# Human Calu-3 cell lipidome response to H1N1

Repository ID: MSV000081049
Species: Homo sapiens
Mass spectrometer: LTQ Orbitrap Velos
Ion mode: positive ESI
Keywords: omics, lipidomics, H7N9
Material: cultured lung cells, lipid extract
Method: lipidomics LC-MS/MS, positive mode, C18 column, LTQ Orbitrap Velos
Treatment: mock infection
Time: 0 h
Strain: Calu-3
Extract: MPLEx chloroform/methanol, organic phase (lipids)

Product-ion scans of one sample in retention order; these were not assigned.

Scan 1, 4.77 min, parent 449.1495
291.146 4
388.960 6
390.113 3
391.180 10
393.003 100
400.735 4
404.472 6
405.201 4
431.056 23
431.964 6

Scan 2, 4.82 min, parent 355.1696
103.054 9
161.062 33
193.065 29
214.980 41
217.092 16
255.098 7
311.055 7
319.219 13
337.071 100
338.121 14

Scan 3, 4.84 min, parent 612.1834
221.163 8
355.077 58
356.081 35
357.083 100
527.006 5
536.057 5
576.073 4
579.277 6
594.130 15
595.184 12

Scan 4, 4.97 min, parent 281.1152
95.086 1
105.034 2
109.102 1
211.145 2
219.117 1
235.166 1
249.102 1
258.286 1
265.018 1
281.115 100

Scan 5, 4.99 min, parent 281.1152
151.026 5
165.084 6
207.132 5
211.051 7
221.118 4
222.945 8
235.180 10
249.165 5
253.164 5
263.148 100

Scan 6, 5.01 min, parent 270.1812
188.089 18
200.085 100
200.981 1
225.195 1
227.215 2
234.184 1
238.191 3
239.935 1
252.135 12
253.252 7

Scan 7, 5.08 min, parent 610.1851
149.045 16
221.084 25
239.095 12
281.051 13
285.009 30
299.062 18
355.070 100
400.985 10
415.036 9
418.995 6

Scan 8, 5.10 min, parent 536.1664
149.045 58
167.055 13
221.084 15
223.063 11
281.051 73
299.062 100
341.018 6
344.976 23
359.028 15
415.036 48

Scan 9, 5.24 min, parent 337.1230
91.096 9
231.091 24
259.008 38
261.019 9
279.237 9
291.276 8
305.103 17
309.240 22
319.181 100
320.146 9

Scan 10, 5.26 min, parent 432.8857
208.923 7
210.940 8
212.930 1
318.892 12
320.857 100
322.853 78
372.988 1
389.192 2
414.481 1
415.284 10

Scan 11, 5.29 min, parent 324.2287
212.169 76
227.142 13
249.114 15
254.197 100
256.193 23
264.016 11
282.236 19
306.172 73
307.197 24
324.230 44

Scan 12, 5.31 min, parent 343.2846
119.050 14
231.197 62
240.195 29
243.089 40
265.129 18
269.187 17
283.141 24
297.194 17
325.258 100
326.228 27

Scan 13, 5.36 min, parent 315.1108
117.153 40
187.149 28
193.242 15
212.243 85
241.143 26
269.186 29
274.186 17
287.240 21
297.221 100
298.182 57

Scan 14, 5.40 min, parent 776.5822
535.097 15
591.624 100
689.730 20
716.274 17
717.154 23
722.931 12
732.359 16
758.018 41
758.755 22
759.710 16

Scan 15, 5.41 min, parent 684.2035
149.045 38
221.084 47
225.043 38
239.095 24
285.009 31
299.062 19
341.018 56
355.070 33
359.028 100
400.986 14

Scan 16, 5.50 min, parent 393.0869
151.016 4
163.016 4
164.019 2
175.015 3
176.019 2
239.047 3
240.050 6
337.024 40
338.027 100
393.086 7

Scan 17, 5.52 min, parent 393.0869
306.262 1
334.165 1
336.996 37
338.014 100
339.018 6
358.170 1
376.313 7
377.276 2

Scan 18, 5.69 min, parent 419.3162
127.136 48
149.014 9
275.136 100
293.098 43
359.192 8
361.197 5
375.110 7
387.146 6
401.172 21
402.275 12

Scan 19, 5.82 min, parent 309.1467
175.183 30
187.211 8
189.036 11
205.144 9
231.103 36
249.116 20
251.129 10
273.205 18
277.118 29
291.147 100

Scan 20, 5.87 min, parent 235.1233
113.133 8
137.099 5
157.172 10
175.158 11
177.213 9
189.204 8
193.079 13
207.179 23
217.214 100
218.172 7

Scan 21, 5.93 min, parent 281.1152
161.165 7
175.119 5
203.107 6
209.037 6
223.058 8
239.244 9
245.191 20
249.171 13
253.221 9
263.184 100

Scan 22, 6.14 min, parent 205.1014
135.100 29
145.046 16
147.072 41
164.009 30
177.155 43
187.135 100
188.132 30
201.164 32
202.073 26
203.108 17

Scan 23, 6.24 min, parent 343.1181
100.934 5
221.143 7
231.076 17
243.020 100
257.945 6
283.171 5
287.094 9
299.106 7
325.059 49
326.206 8

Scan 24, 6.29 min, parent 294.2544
154.111 26
195.222 12
212.272 3
221.240 3
224.144 100
234.186 3
248.170 3
262.208 5
276.151 15
277.232 16

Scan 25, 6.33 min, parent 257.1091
197.131 30
201.185 9
211.141 14
216.060 8
221.183 8
225.104 13
236.752 7
239.179 100
240.167 18
241.125 29

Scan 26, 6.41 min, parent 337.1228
91.106 32
231.051 57
259.022 100
277.206 13
279.152 17
291.118 10
305.177 12
309.199 31
319.249 86
320.250 9

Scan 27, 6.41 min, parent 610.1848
149.045 14
221.084 30
239.095 14
281.050 14
285.009 26
299.062 21
355.070 100
400.984 11
415.035 10
418.994 7

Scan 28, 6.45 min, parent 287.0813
111.074 15
176.991 100
223.155 10
227.107 10
231.094 5
241.204 7
244.943 6
259.125 6
269.080 71
270.209 13

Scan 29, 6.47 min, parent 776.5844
428.243 7
562.291 8
591.629 100
678.162 11
679.079 14
716.302 5
732.247 5
758.449 16
759.553 15
776.582 52

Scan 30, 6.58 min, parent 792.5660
605.548 10
607.640 100
628.381 9
694.604 22
705.602 27
707.329 12
749.444 10
774.238 39
775.766 30
783.347 12

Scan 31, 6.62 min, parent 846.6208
562.410 12
564.234 7
661.538 100
748.681 14
759.584 16
761.282 12
786.525 5
825.998 7
828.505 20
829.375 10

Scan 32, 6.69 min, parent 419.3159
85.049 10
127.032 60
149.032 10
275.112 100
293.107 41
301.085 11
359.135 11
361.074 11
401.271 31
402.197 40

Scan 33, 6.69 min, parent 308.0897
91.055 5
105.033 26
188.030 6
224.978 29
238.079 32
239.107 8
247.072 100
266.989 72
290.175 11
290.208 11

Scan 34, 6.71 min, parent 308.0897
188.007 7
238.146 3
239.111 2
247.109 100
248.049 3
267.062 4
272.286 3
280.230 2
290.177 10
291.283 4

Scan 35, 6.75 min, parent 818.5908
162.011 7
633.656 100
656.543 7
688.964 7
713.403 13
731.586 27
733.324 7
774.576 11
800.466 21
801.214 10

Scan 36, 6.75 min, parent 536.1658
149.045 65
167.055 14
221.084 15
223.063 11
281.051 75
299.061 100
341.018 9
344.976 26
359.027 16
415.036 38

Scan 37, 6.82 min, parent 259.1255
129.123 9
147.069 20
199.060 14
201.086 10
203.051 77
217.160 12
227.123 26
231.170 14
241.100 100
242.128 29

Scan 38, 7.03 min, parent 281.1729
105.096 5
147.009 5
161.058 13
221.169 7
223.210 8
235.196 17
239.020 5
245.147 13
249.062 7
263.126 100

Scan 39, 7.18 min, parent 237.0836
105.026 2
117.146 2
167.093 3
177.057 3
191.078 12
193.004 5
194.950 100
201.109 2
209.076 13
219.172 36

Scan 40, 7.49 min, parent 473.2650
395.262 13
399.328 13
413.015 33
415.227 21
417.206 20
422.979 19
428.453 20
455.296 100
456.334 28
464.919 22

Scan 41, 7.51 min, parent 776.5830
507.134 5
522.589 4
591.633 100
668.385 6
678.622 13
716.473 5
722.461 5
732.138 6
758.555 23
759.628 17

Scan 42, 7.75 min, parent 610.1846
149.045 10
221.084 23
239.095 9
281.051 10
285.009 12
299.061 15
355.070 100
400.984 5
415.036 9
418.994 4

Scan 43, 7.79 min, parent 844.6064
487.176 4
659.629 100
677.604 4
746.734 4
757.662 3
781.085 5
796.840 6
822.605 3
826.501 15
827.158 8

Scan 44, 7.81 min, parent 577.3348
265.212 4
415.254 29
416.335 10
516.839 4
517.955 4
519.178 15
559.167 8
560.273 29
569.186 5
577.340 100

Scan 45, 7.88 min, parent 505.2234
385.299 12
419.999 14
441.057 12
444.984 44
446.802 15
449.249 35
460.975 38
487.201 100
488.413 92
496.450 52

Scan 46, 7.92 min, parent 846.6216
564.272 12
661.642 100
759.555 31
761.191 13
788.582 8
790.483 8
811.499 16
814.720 12
828.386 9
846.615 36

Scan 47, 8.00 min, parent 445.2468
307.258 14
309.108 11
325.130 8
385.029 13
409.296 21
415.405 11
427.329 67
428.881 100
429.517 9
436.835 14

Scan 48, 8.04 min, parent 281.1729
105.084 6
203.211 11
221.167 6
225.192 7
235.074 7
237.096 7
245.183 31
263.113 100
264.114 9
281.170 92

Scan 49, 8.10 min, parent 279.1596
149.035 18
163.058 8
179.048 7
205.099 100
222.997 10
233.199 16
237.121 9
243.208 11
251.318 18
261.135 79

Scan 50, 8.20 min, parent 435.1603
98.984 100
147.117 7
148.120 5
210.950 14
229.003 5
244.997 6
246.000 6
247.002 11
379.096 9
435.159 61

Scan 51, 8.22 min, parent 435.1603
210.942 8
229.047 4
320.958 30
322.068 4
322.953 100
324.878 31
378.204 6
379.157 19
403.157 4
417.174 8

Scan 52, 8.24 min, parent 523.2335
401.269 4
423.326 5
433.391 5
449.234 7
463.147 15
465.307 17
478.839 5
491.246 5
504.997 100
506.170 56

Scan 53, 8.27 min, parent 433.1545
210.953 7
215.136 10
223.065 9
245.014 12
279.108 25
318.861 9
320.906 100
322.879 53
377.074 86
388.187 13

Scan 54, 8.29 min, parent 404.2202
243.154 23
343.217 29
344.039 33
344.832 36
360.006 21
369.277 25
372.214 22
386.224 100
387.185 48
394.748 21

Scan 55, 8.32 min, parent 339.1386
104.965 67
217.020 100
219.052 37
233.095 4
261.108 8
278.980 4
293.189 3
311.135 11
321.079 78
322.218 8

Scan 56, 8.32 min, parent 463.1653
147.117 2
177.031 1
179.047 3
229.099 1
239.046 1
275.008 20
351.039 20
407.102 100
463.163 38

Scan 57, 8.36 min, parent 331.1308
174.954 60
211.164 11
227.084 8
231.072 35
253.006 14
254.949 15
271.160 7
275.057 100
313.185 20
331.129 69

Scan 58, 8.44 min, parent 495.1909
211.087 1
313.171 2
369.226 16
383.070 2
385.173 3
410.249 1
439.120 100
440.103 2
463.228 2
477.174 3

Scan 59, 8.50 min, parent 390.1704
252.042 3
325.199 10
329.140 5
333.137 6
334.146 26
335.100 23
346.228 3
362.230 7
372.105 100
373.082 45

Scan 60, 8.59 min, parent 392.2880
113.147 29
149.013 64
149.989 35
167.099 16
262.094 21
279.082 37
280.063 76
329.155 18
374.151 100
375.250 16
